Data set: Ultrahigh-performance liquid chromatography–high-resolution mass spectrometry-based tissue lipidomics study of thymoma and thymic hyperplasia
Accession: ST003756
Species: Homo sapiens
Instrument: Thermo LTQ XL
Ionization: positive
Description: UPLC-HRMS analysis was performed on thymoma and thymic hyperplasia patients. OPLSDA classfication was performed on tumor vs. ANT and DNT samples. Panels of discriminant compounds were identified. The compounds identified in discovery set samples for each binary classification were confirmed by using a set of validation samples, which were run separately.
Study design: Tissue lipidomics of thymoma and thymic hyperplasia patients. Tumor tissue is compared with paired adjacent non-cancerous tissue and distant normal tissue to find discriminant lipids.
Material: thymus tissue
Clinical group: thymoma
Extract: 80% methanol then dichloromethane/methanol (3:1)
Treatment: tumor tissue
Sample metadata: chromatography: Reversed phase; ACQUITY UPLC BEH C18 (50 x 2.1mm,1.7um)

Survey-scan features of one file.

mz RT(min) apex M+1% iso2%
496.394 0.94 1.9e4 - -
271.275 0.94 1.8e4 - -
374.302 0.94 1.8e4 - -
504.338 0.94 1.8e4 - -
548.370 0.96 1.1e5 26 -
557.503 0.96 5.8e4 - -
503.333 0.96 5.8e4 31 -
459.307 0.96 5.6e4 16 -
446.419 0.96 5.2e4 - -
370.404 0.96 3.0e4 - -
384.357 0.96 2.0e4 - -
394.277 0.96 1.6e4 - -
242.248 0.96 1.3e4 - -
531.273 0.97 7.6e4 33 -
328.321 0.97 5.8e4 - -
280.248 0.97 2.2e4 - -
392.286 0.97 1.5e4 - -
292.285 0.97 1.4e4 - -
309.327 0.97 1.3e4 - -
533.430 0.99 3.5e4 26 -
504.402 0.99 2.3e4 - -
103.111 0.99 2.1e4 - -
216.159 0.99 2.0e4 - -
339.345 0.99 1.8e4 - -
456.289 0.99 1.7e4 - -
443.333 0.99 1.6e4 - -
496.399 0.99 1.5e4 - -
422.310 0.99 1.5e4 - -
103.123 0.99 1.5e4 - -
394.352 1.00 1.3e5 14 -
478.387 1.00 3.3e4 - -
672.525 1.00 2.0e4 - -
716.551 1.00 1.6e4 - -
415.281 1.00 1.5e4 - -
122.096 1.00 1.3e4 - -
618.360 1.02 1.3e5 24 -
617.596 1.02 7.9e4 47 12
510.354 1.02 6.7e4 16 -
581.500 1.02 6.6e4 48 -
585.269 1.02 3.7e4 41 -
628.497 1.02 3.6e4 29 -
584.471 1.02 3.6e4 22 -
245.227 1.02 3.3e4 - -
200.165 1.02 3.2e4 - -
661.544 1.02 2.4e4 33 -
619.497 1.02 2.0e4 - -
368.261 1.02 1.9e4 - -
429.454 1.02 1.7e4 - -
330.300 1.02 1.7e4 - -
555.360 1.02 1.6e4 - -
649.426 1.02 1.6e4 - -
139.882 1.02 1.3e4 - -
350.327 1.03 7.4e4 17 -
559.494 1.03 4.3e4 - -
530.404 1.03 2.3e4 - -
184.170 1.03 1.8e4 - -
578.476 1.03 1.6e4 - -
559.459 1.03 1.3e4 - -
584.325 1.05 3.4e4 23 -
440.372 1.05 3.1e4 31 -
294.279 1.05 2.9e4 - -
281.262 1.05 2.7e4 - -
364.215 1.05 2.5e4 - -
280.280 1.05 2.5e4 - -
376.318 1.05 2.3e4 - -
280.290 1.05 1.7e4 - -
1038.624 1.05 1.3e4 - -
496.420 1.06 5.7e4 24 -
540.446 1.06 4.8e4 29 -
314.342 1.06 4.5e4 25 -
280.275 1.06 4.0e4 - -
408.304 1.06 3.0e4 - -
547.519 1.06 2.7e4 27 -
517.348 1.06 2.5e4 - -
408.281 1.06 2.3e4 - -
468.307 1.06 2.2e4 - -
280.285 1.06 1.9e4 - -
325.321 1.06 1.8e4 - -
605.400 1.06 1.4e4 - -
408.313 1.06 1.4e4 - -
440.312 1.06 1.3e4 - -
391.284 1.08 1.0e5 - -
268.264 1.08 1.6e4 - -
561.374 1.08 1.4e4 - -
270.316 1.09 1.0e5 - -
511.519 1.09 8.7e4 - -
452.394 1.09 8.5e4 17 -
408.368 1.09 4.1e4 - -
565.401 1.09 3.7e4 - -
473.322 1.09 1.6e4 - -
372.347 1.11 2.5e4 - -
472.399 1.12 1.1e5 22 -
722.151 1.14 4.7e4 102 -
862.787 1.14 4.6e4 144 -
120.065 1.14 3.7e4 - -
546.353 1.14 2.4e4 - -
563.356 1.14 2.4e4 - -
1019.700 1.14 1.9e4 - -
424.282 1.14 1.8e4 - -
130.050 1.15 7.9e4 - -
398.435 1.15 6.6e4 - -
563.609 1.15 5.3e4 - -
506.419 1.15 4.2e4 - -
543.344 1.15 3.4e4 - -
855.299 1.15 3.3e4 - -
265.246 1.15 3.0e4 - -
565.109 1.15 1.9e4 - -
245.219 1.15 1.9e4 - -
131.094 1.15 1.7e4 - -
1142.301 1.15 1.6e4 - -
524.645 1.15 1.5e4 - -
111.091 1.15 1.4e4 - -
182.081 1.15 1.3e4 - -
283.742 1.17 1.1e5 - -
554.947 1.17 1.1e5 75 -
716.675 1.17 8.4e4 - -
200.092 1.17 7.0e4 - -
562.938 1.17 6.6e4 80 -
133.061 1.17 6.1e4 - -
327.337 1.17 4.4e4 - -
857.810 1.17 4.1e4 - -
696.082 1.17 3.4e4 - -
850.789 1.17 2.8e4 69 -
356.261 1.17 2.4e4 - -
624.532 1.17 2.3e4 - -
937.753 1.17 1.9e4 - -
288.287 1.17 1.9e4 - -
581.515 1.17 1.8e4 79 -
412.378 1.17 1.7e4 - -
710.152 1.17 1.7e4 - -
550.387 1.18 1.2e5 31 -
564.513 1.18 7.7e4 - -
140.890 1.18 7.2e4 - -
273.291 1.18 6.7e4 - -
524.345 1.18 5.0e4 - -
283.289 1.18 4.7e4 - -
247.233 1.18 4.5e4 - -
723.644 1.18 3.8e4 - -
106.049 1.18 3.5e4 - -
524.410 1.18 3.4e4 - -
498.414 1.18 3.4e4 - -
929.777 1.18 3.1e4 - -
141.140 1.18 3.1e4 - -
524.333 1.18 2.9e4 - -
1172.033 1.18 2.7e4 - -
527.378 1.18 2.6e4 - -
813.513 1.18 2.6e4 - -
777.012 1.18 2.6e4 - -
582.986 1.18 2.1e4 - -
582.491 1.18 2.1e4 - -
338.332 1.18 2.0e4 - -
532.227 1.18 2.0e4 - -
279.161 1.18 2.0e4 - -
198.140 1.18 1.9e4 - -
792.877 1.18 1.7e4 - -
854.799 1.18 1.4e4 - -
703.570 1.20 1.1e5 71 -
963.639 1.20 1.1e5 47 -
198.222 1.20 9.6e4 - -
857.324 1.20 5.7e4 - -
723.628 1.20 4.9e4 44 -
715.644 1.20 4.0e4 - -
429.440 1.20 3.9e4 - -
1194.705 1.20 2.6e4 99 -
618.392 1.20 2.6e4 - -
714.663 1.20 2.6e4 - -
204.134 1.20 2.5e4 - -
470.374 1.20 2.3e4 - -
458.305 1.20 2.3e4 - -
522.321 1.20 2.3e4 - -
265.253 1.20 2.2e4 - -
415.317 1.20 2.1e4 - -
756.483 1.20 2.0e4 - -
534.436 1.20 2.0e4 - -
542.413 1.20 1.7e4 - -
229.200 1.20 1.7e4 - -
283.839 1.20 1.6e4 - -
364.342 1.20 1.4e4 - -
283.548 1.20 1.3e4 - -
564.533 1.21 1.3e5 26 -
147.076 1.21 1.2e5 - -
625.532 1.21 1.2e5 37 -
244.191 1.21 1.2e5 - -
441.888 1.21 8.5e4 76 -
623.529 1.21 7.9e4 - -
917.785 1.21 7.4e4 57 -
682.545 1.21 6.1e4 58 -
912.796 1.21 4.6e4 75 -
667.597 1.21 4.4e4 46 -
813.498 1.21 4.0e4 - -
704.572 1.21 3.9e4 - -
583.007 1.21 3.9e4 44 -
322.233 1.21 3.6e4 - -
273.494 1.21 3.4e4 - -
800.366 1.21 3.3e4 - -
130.086 1.21 3.0e4 - -
785.503 1.21 2.9e4 - -
865.815 1.21 2.9e4 78 -
651.524 1.21 2.9e4 - -
674.558 1.21 2.7e4 - -
